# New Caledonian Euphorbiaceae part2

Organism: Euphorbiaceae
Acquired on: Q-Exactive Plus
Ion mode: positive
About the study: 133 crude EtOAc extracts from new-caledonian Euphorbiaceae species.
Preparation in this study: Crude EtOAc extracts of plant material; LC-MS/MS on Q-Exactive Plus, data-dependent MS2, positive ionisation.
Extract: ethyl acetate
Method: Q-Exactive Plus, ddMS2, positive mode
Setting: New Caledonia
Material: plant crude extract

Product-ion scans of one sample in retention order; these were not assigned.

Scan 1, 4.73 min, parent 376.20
(358.1958 100.0), (376.2017 74.4), (359.1989 58.9), (211.0785 36.5), (57.0706 26.7), (319.1359 16.9)
(343.1723 16.5), (212.0818 9.4), (155.0160 9.2), (320.1390 7.7), (344.1754 7.1), (360.1960 6.9)
(302.1329 4.9)

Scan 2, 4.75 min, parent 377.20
(359.1994 100.0), (377.1992 67.3), (360.1960 46.4), (57.0706 24.9), (212.0820 19.2), (344.1754 17.6)
(211.0787 16.3), (320.1399 14.4), (213.0727 10.1), (321.1342 6.9), (58.0739 6.0), (345.1708 5.8)
(155.0159 5.3), (319.1376 3.6), (156.0192 3.2)

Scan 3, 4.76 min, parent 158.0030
(106.9922 100.0), (125.0026 98.4), (97.0079 31.3), (115.9643 24.6), (78.9975 19.0), (128.9508 13.0)
(55.9351 11.7), (117.9597 10.5), (74.9381 9.3), (135.9453 6.0), (102.0916 4.1), (146.9613 3.9)
(133.9747 3.4), (76.9335 3.1)

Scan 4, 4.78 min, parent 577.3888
(191.0702 100.0), (205.0857 43.1), (207.1014 39.6), (153.0544 35.4), (247.1328 22.0), (151.0390 12.3)
(139.0389 11.8), (577.3865 9.9), (521.3265 8.9), (177.0550 8.4), (559.3768 6.8), (193.0867 6.2)
(109.1013 5.8), (192.0736 5.7), (179.0703 5.3), (121.1013 5.0), (233.1169 4.6), (163.0753 3.9)
(165.0546 3.8), (185.1325 3.6), (219.1017 3.6), (167.0703 3.5), (119.0855 3.3), (95.0860 3.2)

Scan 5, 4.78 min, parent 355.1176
(135.0441 100.0), (63.9344 16.7), (131.0491 13.8), (161.0596 9.6), (289.0856 6.7), (261.0906 6.4)
(339.9897 6.3), (308.9001 4.4)

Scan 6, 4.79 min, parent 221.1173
(221.1170 100.0), (137.0597 93.4), (203.1065 53.8), (163.0753 41.1), (165.0545 36.8), (174.0676 34.1)
(179.0703 29.6), (175.0753 24.1), (151.0754 23.2), (178.0623 20.9), (188.0832 17.8), (161.0598 12.1)
(177.0910 12.1), (59.0498 8.9), (191.1064 6.9), (148.0518 6.9), (162.0675 6.4), (175.1112 6.2)
(143.0855 5.1), (204.1096 5.0), (133.0647 4.8), (193.1221 4.6), (174.9849 4.1), (138.0630 3.9)
(135.0805 3.7), (160.0518 3.6), (69.0705 3.3), (149.0599 3.3)

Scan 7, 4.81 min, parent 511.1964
(139.0389 100.0), (221.1170 22.0), (123.0441 12.2), (140.0422 3.2)

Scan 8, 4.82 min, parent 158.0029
(125.0027 100.0), (106.9923 93.6), (97.0080 32.4), (115.9643 25.7), (78.9975 17.0), (117.9597 12.1)
(128.9509 10.8), (55.9351 10.0), (74.9381 9.6), (135.9454 5.7), (133.9747 4.9), (102.0916 4.1)
(146.9613 3.9), (76.9335 3.8), (92.9484 3.0)

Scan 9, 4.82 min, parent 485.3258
(95.0860 100.0), (109.1014 71.1), (187.1482 65.0), (421.3090 48.7), (205.1589 47.4), (485.3253 46.8)
(107.0858 46.7), (173.1320 43.6), (201.1636 40.3), (163.1478 37.0), (119.0859 36.4), (133.1012 35.9)
(175.1474 35.7), (121.1015 35.2), (215.1428 31.5), (189.1635 31.4), (191.1429 30.6), (127.1118 30.2)
(393.3146 30.2), (467.3143 29.8), (279.2108 29.0), (83.0859 28.7), (145.1013 28.2), (199.1480 25.1)
(177.1636 24.8), (149.1328 24.7), (147.1168 24.4), (217.1587 22.3)

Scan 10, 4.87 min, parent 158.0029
(125.0026 100.0), (106.9922 92.8), (97.0079 32.3), (115.9642 27.5), (78.9975 18.7), (117.9596 11.7)
(128.9508 11.5), (74.9381 9.0), (55.9351 8.5), (135.9453 5.6), (133.9746 4.5), (102.0917 4.2)
(76.9335 4.0), (146.9613 3.7), (92.9484 3.0)

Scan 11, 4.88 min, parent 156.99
(115.9642 100.0), (125.0026 57.8), (106.9922 52.6), (74.9381 31.1), (97.0079 18.7), (133.9746 17.0)
(92.9485 10.5), (78.9975 10.1)

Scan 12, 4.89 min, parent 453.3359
(95.0858 100.0), (201.1639 82.5), (119.0856 75.4), (189.1632 69.9), (121.1011 69.2), (133.1011 62.2)
(187.1480 60.0), (109.1013 59.4), (147.1167 59.0), (107.0858 58.3), (161.1323 58.0), (145.1012 54.5)
(81.0702 51.8), (159.1169 50.9), (173.1323 50.6), (175.1479 40.7), (135.1170 38.3), (203.1793 35.7)
(149.1323 33.3), (171.1167 30.2), (151.0751 28.9), (105.0699 28.6), (123.1172 28.5), (185.1325 27.5)
(199.1477 27.5), (93.0701 26.2), (213.1634 24.9), (163.1481 24.1)

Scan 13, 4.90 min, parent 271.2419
(271.2418 100.0), (95.0859 73.9), (81.0704 64.4), (175.1481 61.7), (161.1324 56.1), (109.1014 50.1)
(189.1638 42.2), (135.1168 37.2), (149.1325 34.8), (121.1013 32.4), (107.0858 30.6), (215.1792 30.2)
(105.0702 29.3), (133.1012 29.1), (147.1168 27.1), (123.1170 26.3), (119.0857 25.4), (201.1636 24.3)
(93.0703 22.6), (163.1479 19.0), (67.0548 16.1), (69.0705 15.7), (111.1170 14.9), (187.1478 12.1)
(97.1015 10.3), (177.1636 9.5), (83.0861 7.5), (145.1010 6.9)

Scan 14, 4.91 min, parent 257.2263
(257.2264 100.0), (201.1638 43.9), (175.1482 42.5), (95.0860 37.6), (109.1015 31.4), (135.1170 29.9)
(161.1325 28.6), (149.1326 23.8), (147.1169 23.0), (81.0704 22.8), (107.0859 14.2), (121.1014 13.5)
(105.0703 12.0), (163.1482 11.7), (133.1013 11.5), (187.1483 11.3), (119.0857 10.9), (93.0704 9.7)
(123.1171 8.6), (67.0549 5.4), (215.1797 4.7), (173.1326 4.2), (240.0966 4.1), (145.1009 3.8)
(202.1670 3.6), (97.1017 3.6), (111.1171 3.5), (69.0705 3.5)

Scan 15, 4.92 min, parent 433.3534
(95.0861 100.0), (81.0705 82.2), (121.1014 67.8), (109.1015 40.2), (71.0861 39.9), (107.0860 39.7)
(93.0705 39.5), (133.1010 35.9), (135.1175 35.8), (67.0550 35.5), (113.9641 27.8), (119.0859 25.8)
(69.0706 24.8), (57.0706 22.7), (105.0704 22.2), (123.1170 21.9), (85.1016 21.4), (131.0856 21.0)
(83.0862 19.3), (161.1322 11.9), (97.1017 11.6), (79.0548 10.9), (147.1172 10.9), (145.1015 10.2)
(111.1168 9.9), (131.9748 9.8), (361.3105 9.8), (428.2290 9.4)

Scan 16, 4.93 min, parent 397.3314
(95.0859 100.0), (81.0703 86.9), (121.1013 46.2), (93.0703 45.6), (109.1014 44.7), (135.1169 41.2)
(69.0705 40.0), (107.0858 39.8), (67.0548 39.3), (57.0706 35.8), (71.0861 32.2), (83.0859 26.8)
(85.1016 24.3), (79.0547 22.2), (133.1012 20.2), (147.1166 19.7), (361.3091 19.4), (97.1016 17.8)
(119.0860 16.9), (98.0969 15.9), (149.1326 14.4), (105.0702 14.2), (123.1169 13.8), (55.0549 13.3)
(211.2056 13.2), (97.0651 12.5), (114.0916 12.1), (159.1166 11.5)

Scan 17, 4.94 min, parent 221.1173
(137.0597 100.0), (221.1171 97.8), (203.1066 55.2), (163.0753 43.9), (165.0546 37.5), (174.0675 35.9)
(179.0702 28.5), (175.0753 27.6), (151.0753 27.0), (178.0624 22.7), (188.0832 18.0), (177.0909 11.9)
(161.0597 11.1), (59.0498 9.7), (148.0517 7.7), (162.0677 6.5), (175.1114 5.9), (133.0649 5.6)
(191.1065 5.5), (143.0856 5.0), (135.0804 4.5), (63.9322 4.5), (204.1097 4.4), (138.0633 4.0)
(192.0780 3.8), (193.1227 3.7), (107.0495 3.6), (69.0704 3.6)

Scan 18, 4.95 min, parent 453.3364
(119.0857 100.0), (201.1638 99.6), (203.1794 79.2), (189.1637 72.9), (95.0859 69.6), (175.1482 67.7)
(121.1013 66.1), (159.1166 63.7), (187.1480 62.9), (133.1011 62.4), (135.1170 61.4), (145.1011 55.6)
(173.1322 53.5), (107.0856 52.5), (109.1015 50.0), (161.1324 49.7), (147.1165 49.5), (81.0704 43.4)
(105.0703 43.3), (215.1787 38.2), (149.1326 34.3), (123.1168 29.5), (93.0703 28.1), (199.1487 27.0)
(69.0704 24.6), (131.0854 24.0), (114.0914 22.3), (453.3353 21.9)

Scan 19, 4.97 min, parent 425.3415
(189.1637 100.0), (95.0860 71.4), (81.0704 47.9), (121.1013 44.2), (149.1323 42.6), (109.1016 39.4)
(203.1794 38.7), (191.1799 37.3), (137.1323 32.3), (107.0858 32.1), (379.3360 30.3), (133.1014 29.5)
(161.1320 29.4), (135.1170 28.2), (147.1171 27.8), (175.1481 27.1), (241.1952 26.3), (229.1948 26.1)
(227.1806 25.1), (119.0856 25.0), (201.1638 24.6), (123.1169 23.1), (163.1477 21.8), (215.1795 21.2)
(217.1953 19.1), (187.1485 17.1), (145.1014 16.7), (273.1842 16.2)

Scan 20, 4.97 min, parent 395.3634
(197.2012 100.0), (98.0968 49.2), (377.3526 44.1), (395.3629 28.4), (311.1170 22.9), (180.1743 6.5)
(182.1539 5.9), (198.1851 5.9), (198.2044 5.4), (378.3561 4.2), (163.1477 3.5), (95.0860 3.0)

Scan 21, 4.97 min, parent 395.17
(197.2011 100.0), (98.0968 46.0), (377.3524 40.4), (311.1168 25.1), (182.1539 8.0), (198.1850 6.9)
(180.1744 5.9), (163.1486 3.6)

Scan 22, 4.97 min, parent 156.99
(115.9643 100.0), (125.0026 50.3), (106.9923 45.8), (74.9381 31.2), (133.9747 18.0), (97.0080 16.9)
(78.9975 10.2), (92.9485 9.4)

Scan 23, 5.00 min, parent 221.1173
(221.1169 100.0), (137.0596 92.1), (203.1065 52.6), (163.0752 41.2), (165.0545 36.6), (174.0674 33.3)
(179.0702 28.9), (175.0754 27.6), (151.0753 24.1), (178.0624 23.4), (188.0831 22.6), (177.0909 11.5)
(161.0595 9.4), (59.0498 9.1), (174.9852 7.5), (148.0520 7.2), (191.1066 6.4), (193.1221 5.0)
(175.1115 5.0), (143.0853 4.7), (162.0673 4.6), (69.0704 4.0), (204.1097 4.0), (160.0516 3.7)
(133.0645 3.6), (135.0804 3.5), (79.0543 3.3), (65.9514 3.0)

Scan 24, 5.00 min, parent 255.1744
(185.0960 100.0), (255.1747 92.1), (199.1115 72.6), (213.1271 45.9), (147.0802 42.8), (161.0962 37.6)
(95.0859 35.5), (171.0804 32.8), (109.1014 26.9), (173.0962 26.4), (226.1354 19.6), (227.1426 16.2)
(159.0803 14.3), (121.0649 11.4), (69.0703 11.2), (187.1111 11.1), (55.0549 10.7), (81.0702 10.6)
(83.0859 9.5), (240.1506 9.3), (135.0805 8.1), (186.0996 7.8), (212.1193 7.3), (175.1115 4.4)
(57.0705 4.2), (200.1170 4.0), (121.1014 3.6), (72.0813 3.4)

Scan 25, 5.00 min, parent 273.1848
(187.1116 100.0), (185.0962 56.7), (161.0960 40.3), (147.0803 35.1), (199.1117 25.7), (173.0959 24.3)
(255.1748 24.1), (83.0861 18.9), (55.0549 15.5), (123.0441 15.4), (85.0653 13.9), (175.1116 13.0)
(215.1431 12.7), (171.0805 11.2), (121.0648 10.9), (201.1272 10.8), (189.1273 10.8), (58.0657 9.8)
(159.0802 9.7), (104.0710 5.8), (213.1283 5.7), (255.0784 5.4), (57.0706 5.3), (273.1858 4.6)
(81.0702 4.4), (69.0701 4.0), (257.1543 3.8), (107.0859 3.8)

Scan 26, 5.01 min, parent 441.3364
(95.0858 100.0), (121.1013 92.6), (107.0858 79.8), (109.1014 68.7), (81.0702 65.4), (149.1323 58.0)
(147.1169 55.6), (93.0701 46.4), (119.0854 46.0), (173.1322 44.2), (159.1167 43.4), (161.1322 42.8)
(135.1167 42.5), (105.0702 41.8), (187.1482 41.4), (175.1478 40.6), (177.1635 38.9), (163.1481 37.3)
(133.1011 35.6), (145.1008 34.8), (205.1586 34.0), (189.1642 27.3), (201.1641 26.5), (441.3371 17.3)
(175.1116 17.2), (67.0547 16.8), (83.0859 16.3), (91.0544 15.7)

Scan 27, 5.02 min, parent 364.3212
(91.0546 100.0), (256.2632 49.4), (272.2580 33.6), (364.3206 24.5), (242.2476 11.8), (88.0760 7.9)
(118.0865 5.0), (102.0917 4.8), (254.2477 3.3), (257.2665 3.2)

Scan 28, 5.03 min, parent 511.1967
(221.1174 100.0), (139.0391 31.4), (123.0443 13.8), (137.0599 12.0), (203.1069 11.6), (165.0547 9.4)
(222.1206 8.0), (163.0759 4.6), (147.0443 4.1), (179.0706 3.6), (193.1225 3.1)

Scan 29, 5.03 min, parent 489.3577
(443.3522 100.0), (201.1640 43.2), (205.1589 39.7), (187.1482 27.1), (347.2579 21.7), (444.3554 21.2)
(177.1638 14.1), (147.1169 13.9), (373.2737 13.9), (163.1482 13.7), (119.0859 13.4), (121.1015 13.2)
(133.1014 13.1), (203.1797 12.5), (149.1328 11.5), (175.1482 11.4), (109.1016 11.4), (189.1640 11.2)
(425.3434 11.0), (95.0861 10.9), (255.2109 10.3), (107.0859 8.6), (159.1171 8.3), (161.1324 8.3)
(145.1014 7.8), (135.1169 7.8), (223.1690 7.5), (407.3315 7.2)

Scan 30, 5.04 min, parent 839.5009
(839.5006 100.0), (518.2957 51.8), (811.5067 23.1), (632.3743 22.6), (573.3381 12.2), (601.3309 12.1)
(645.3945 11.3), (712.4388 9.0), (812.5090 8.6), (519.2990 7.6), (627.3849 6.9), (472.2853 2.3)
(633.3774 1.8), (602.3386 1.7), (309.1910 1.6), (296.1606 1.6)
